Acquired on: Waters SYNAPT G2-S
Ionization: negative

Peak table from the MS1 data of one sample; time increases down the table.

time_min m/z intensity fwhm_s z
2.77 247.894 1.5e2 16 -
2.77 263.842 1.2e2 22 -
2.77 207.930 9.9e1 17 -
2.77 530.802 7.0e1 15 -
2.79 180.923 1.8e2 4 -
2.79 390.828 1.6e2 13 -
2.79 400.845 8.9e1 18 -
2.80 378.916 1.6e2 20 -
2.80 292.925 1.1e2 20 -
2.80 160.892 7.2e1 12 -
2.82 317.880 2.2e2 13 -
2.82 310.930 2.0e2 7 -
2.82 365.808 1.7e2 13 -
2.82 322.854 1.7e2 10 -
2.82 229.873 1.6e2 18 -
2.82 117.931 1.3e2 8 -
2.82 318.881 9.2e1 14 -
2.84 248.960 2.0e2 9 -
2.84 276.848 1.8e2 6 -
2.84 176.899 1.6e2 22 -
2.84 289.936 1.3e2 11 -
2.84 459.828 1.3e2 12 -
2.84 391.820 1.2e2 27 -
2.84 274.887 1.1e2 9 -
2.85 328.860 2.5e2 21 -
2.85 246.866 1.5e2 8 -
2.85 323.835 1.5e2 12 -
2.87 315.826 1.2e2 14 -
2.87 218.869 1.2e2 4 -
2.87 182.955 6.1e1 10 -
2.89 282.854 1.5e2 8 -
2.91 185.884 2.4e2 16 -
2.91 440.885 1.7e2 10 -
2.91 390.835 1.3e2 10 -
2.91 459.813 1.3e2 19 -
2.91 300.907 1.1e2 8 -
2.91 249.903 1.0e2 10 -
2.92 427.859 1.5e2 28 -
2.92 254.929 1.5e2 13 -
2.92 514.830 1.4e2 22 -
2.92 291.863 1.3e2 28 -
2.92 340.868 1.1e2 11 -
2.92 230.996 8.8e1 11 -
2.94 372.903 1.1e2 12 -
2.94 280.841 9.8e1 7 -
2.94 180.922 9.7e1 10 -
2.94 452.803 8.9e1 10 -
2.96 345.819 1.5e2 15 -
2.96 312.874 1.4e2 9 -
2.96 310.934 1.3e2 13 -
2.96 464.829 1.2e2 7 -
2.96 230.955 9.5e1 11 -
2.96 226.878 9.4e1 11 -
2.97 288.938 2.5e2 12 -
2.97 261.845 2.2e2 13 -
2.97 321.854 1.9e2 19 -
2.97 458.817 1.5e2 24 -
2.97 186.939 1.3e2 10 -
2.97 135.915 9.3e1 18 -
2.97 102.949 8.6e1 9 -
2.99 321.858 2.0e2 14 -
2.99 465.786 1.9e2 8 -
2.99 243.864 1.5e2 9 -
2.99 178.932 6.9e1 8 -
3.01 136.924 1.7e2 6 -
3.01 172.884 9.9e1 7 -
3.01 576.802 7.9e1 9 -
3.03 322.901 2.1e2 18 -
3.03 206.973 1.2e2 18 -
3.03 365.887 1.0e2 13 -
3.03 452.798 9.9e1 10 -
3.03 300.843 6.3e1 9 -
3.04 322.905 2.1e2 10 -
3.04 310.929 1.6e2 11 -
3.04 407.849 1.1e2 20 -
3.04 229.870 1.1e2 8 -
3.07 294.895 1.3e2 8 -
3.07 102.956 1.0e2 23 -
3.07 458.880 9.6e1 8 -
3.07 214.872 8.0e1 10 -
3.07 387.788 7.8e1 11 -
3.09 390.829 2.0e2 21 -
3.09 227.883 1.7e2 8 -
3.09 254.924 1.7e2 10 -
3.09 281.857 1.6e2 14 -
3.09 250.895 1.6e2 9 -
3.09 178.978 1.3e2 33 -
3.09 287.830 1.1e2 13 -
3.09 315.824 1.0e2 11 -
3.09 435.854 1.0e2 9 -
3.11 229.876 1.9e2 3 -
3.11 175.960 1.7e2 21 -
3.11 247.854 1.7e2 17 -
3.11 186.874 1.1e2 17 -
3.12 279.860 2.5e2 9 -
3.12 232.921 2.4e2 20 -
3.12 260.883 2.1e2 45 -
3.12 322.839 1.9e2 13 -
3.12 270.828 1.7e2 30 -
3.12 245.895 1.6e2 23 -
3.12 413.804 1.5e2 23 -
3.12 264.870 1.5e2 8 -
3.12 312.869 1.4e2 11 -
3.12 446.848 1.3e2 17 -
3.12 158.934 1.2e2 14 -
3.12 396.785 1.2e2 7 -
3.12 483.777 7.5e1 10 -
3.12 543.763 7.0e1 8 -
3.14 374.843 1.2e2 10 -
3.14 278.913 1.1e2 6 -
3.16 165.903 1.8e2 8 -
3.16 338.816 1.7e2 16 -
3.16 328.865 1.5e2 30 -
3.16 102.948 9.3e1 17 -
3.16 262.869 8.6e1 6 -
3.16 530.805 7.2e1 12 -
3.17 120.938 1.9e2 10 -
3.17 177.903 1.6e2 23 -
3.17 265.826 1.4e2 9 -
3.17 256.954 1.1e2 7 -
3.17 444.863 9.6e1 6 -
3.17 371.839 9.6e1 18 -
3.17 397.808 7.7e1 6 -
3.17 274.895 6.4e1 7 -
3.19 281.853 2.7e2 6 -
3.19 261.846 1.9e2 5 -
3.19 340.867 1.6e2 19 -
3.19 187.881 1.4e2 34 -
3.21 381.835 2.1e2 11 -
3.21 176.900 1.8e2 12 -
3.21 182.909 1.6e2 21 -
3.21 136.932 1.6e2 22 -
3.21 238.890 1.4e2 9 -
3.21 317.882 1.1e2 16 -
3.21 325.852 9.3e1 8 -
3.23 244.880 2.4e2 20 -
3.23 440.884 2.1e2 6 -
3.23 356.830 2.0e2 14 -
3.23 240.871 1.1e2 4 -
3.23 154.896 1.1e2 6 -
3.23 414.760 8.2e1 7 -
3.24 245.876 1.9e2 24 -
3.24 229.873 1.6e2 12 -
3.24 326.841 1.6e2 13 -
3.24 300.903 8.3e1 12 -
3.26 294.889 2.2e2 7 -
3.26 396.848 1.3e2 8 -
3.28 280.837 1.6e2 15 -
3.28 427.859 1.3e2 7 -
3.28 262.847 1.2e2 9 -
3.28 182.955 1.1e2 9 -
3.28 508.873 1.1e2 12 -
3.28 234.872 1.0e2 7 -
3.29 247.838 2.0e2 8 -
3.29 263.841 2.0e2 18 -
3.29 270.894 1.2e2 10 -
3.29 434.870 1.1e2 7 -
3.29 330.854 8.6e1 8 -
3.31 232.873 2.6e2 9 -
3.31 396.786 1.8e2 7 -
3.31 227.883 1.5e2 18 -
3.31 271.878 1.2e2 5 -
3.31 384.817 1.2e2 9 -
3.31 444.863 1.1e2 5 -
3.31 358.839 8.6e1 8 -
3.31 397.794 8.3e1 13 -
3.33 281.852 2.6e2 18 -
3.33 270.831 1.7e2 21 -
3.33 407.852 1.0e2 6 -
3.33 400.844 9.3e1 7 -
3.35 317.879 2.5e2 18 -
3.35 211.908 1.8e2 10 -
3.35 397.863 9.7e1 4 -
3.35 401.832 7.5e1 13 -
3.36 459.824 1.2e2 20 -
3.36 481.783 9.9e1 7 -
3.36 120.945 8.0e1 19 -
3.36 452.804 6.3e1 7 -
3.38 310.875 2.7e2 12 -
3.38 390.888 1.6e2 15 -
3.38 378.916 1.4e2 28 -
3.38 172.882 1.4e2 14 -
3.38 254.927 1.0e2 11 -
3.38 226.876 1.0e2 12 -
3.38 386.870 1.0e2 9 -
3.38 274.889 6.2e1 8 -
3.41 247.855 1.9e2 7 -
3.41 221.841 1.4e2 43 -
3.41 135.915 1.1e2 12 -
3.41 154.905 9.1e1 9 -
3.41 328.851 6.0e1 11 -
3.43 218.979 2.5e2 10 -
3.43 315.824 2.0e2 8 -
3.43 114.989 2.0e2 27 -
3.43 219.843 1.8e2 11 -
3.43 166.923 1.8e2 11 -
3.43 278.911 1.4e2 21 -
3.43 102.957 1.3e2 7 -
3.43 390.834 1.3e2 14 -
3.43 156.893 9.5e1 11 -
